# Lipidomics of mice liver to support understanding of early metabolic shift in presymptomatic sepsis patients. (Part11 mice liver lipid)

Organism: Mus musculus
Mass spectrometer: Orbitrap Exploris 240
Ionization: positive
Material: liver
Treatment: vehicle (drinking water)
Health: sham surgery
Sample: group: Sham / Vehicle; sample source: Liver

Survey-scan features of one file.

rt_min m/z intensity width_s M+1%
10.93 812.536 2.3e5 12 -
10.94 752.559 1.4e6 11 49
10.94 242.121 2.0e5 155 -
10.94 772.580 1.9e5 30 -
10.95 839.633 2.5e5 28 27
10.96 1073.236 2.4e5 25 -
10.98 776.559 2.1e6 12 52
10.98 771.572 4.8e5 14 -
11.00 798.541 1.9e5 12 53
11.07 670.188 2.6e5 10 60
11.08 746.606 2.1e6 18 46
11.08 774.252 2.4e5 11 70
11.08 1074.234 2.1e5 24 -
11.09 1072.233 2.2e5 24 -
11.11 968.205 1.9e5 11 95
11.13 1100.266 2.6e5 23 104
11.15 1044.204 7.5e5 26 97
11.18 800.617 1.2e6 18 47
11.18 806.569 9.8e5 12 51
11.25 540.453 4.9e5 14 41
11.34 839.217 2.7e5 12 42
11.35 862.251 5.3e5 11 82
11.36 856.150 1.9e5 9 -
11.36 857.148 1.7e5 10 -
11.40 855.150 2.4e5 9 -
11.41 712.289 4.5e5 11 63
11.48 770.606 1.7e5 13 46
11.51 796.622 9.4e5 15 51
11.51 634.541 2.1e5 13 51
11.54 714.603 2.3e5 11 54
11.55 686.572 1.9e6 10 46
11.55 700.588 6.9e5 11 44
11.55 999.635 2.4e5 12 66
11.57 782.569 9.2e5 14 49
11.58 984.236 2.5e5 13 96
11.58 774.253 2.2e5 19 -
11.61 775.254 1.8e5 19 -
11.63 766.611 2.2e5 15 52
11.65 661.558 2.0e5 13 -
11.65 1102.264 1.7e5 19 -
11.66 663.454 8.5e5 15 46
11.66 214.918 2.6e5 155 -
11.70 794.569 8.1e5 13 54
11.70 792.551 2.2e5 13 45
11.72 770.569 1.8e6 13 46
11.74 1044.204 5.6e5 17 -
11.78 1045.204 5.0e5 18 95
11.79 684.556 2.1e6 15 50
11.79 689.512 1.4e6 15 50
11.79 726.603 2.9e5 15 55
11.80 712.588 7.4e5 14 48
11.80 707.490 1.8e5 14 -
11.83 705.486 1.1e6 14 50
11.86 838.632 1.5e6 14 55
11.89 752.559 1.6e6 13 49
11.90 774.539 1.9e5 11 49
11.98 862.632 9.9e5 13 48
11.99 785.653 1.6e6 13 54
12.00 759.638 1.8e6 13 47
12.00 778.576 2.5e5 13 -
12.01 772.621 8.2e5 16 50
12.04 782.569 1.7e6 13 50
12.04 1012.268 5.7e5 11 93
12.06 301.216 1.9e5 12 -
12.06 1040.298 1.9e5 14 -
12.07 984.237 1.1e6 13 90
12.07 1041.299 2.0e5 11 89
12.11 909.239 3.1e5 12 -
12.13 908.238 3.3e5 13 -
12.14 910.238 2.6e5 12 -
12.17 1100.266 2.2e5 11 88
12.19 1044.204 5.1e5 13 96
12.21 1048.202 1.9e5 12 -
12.23 741.266 1.9e5 11 61
12.24 610.221 1.9e5 13 56
12.25 740.265 2.1e5 11 -
12.26 1135.255 1.7e5 11 82
12.39 589.480 2.3e5 12 38
12.43 288.922 3.7e5 133 -
12.45 728.560 3.7e5 14 47
12.45 523.451 3.7e5 11 -
12.46 640.499 1.4e6 10 25
12.46 656.473 9.4e5 10 -
12.46 636.547 3.8e5 10 -
12.46 668.262 2.9e5 9 -
12.47 676.588 6.4e5 9 49
12.47 951.360 2.8e5 12 52
12.47 754.575 2.4e5 13 45
12.48 662.572 1.3e6 10 53
12.48 791.626 5.3e5 14 -
12.48 595.470 5.1e5 12 41
12.48 669.263 2.3e5 9 53
12.50 202.078 9.6e5 14 -
12.50 921.331 7.1e5 11 85
12.50 948.361 6.0e5 13 -
12.50 657.473 3.3e5 10 43
12.50 934.337 2.7e5 12 75
12.50 933.324 2.1e5 10 -
12.51 812.672 1.3e6 13 32
12.51 203.086 2.6e5 10 -
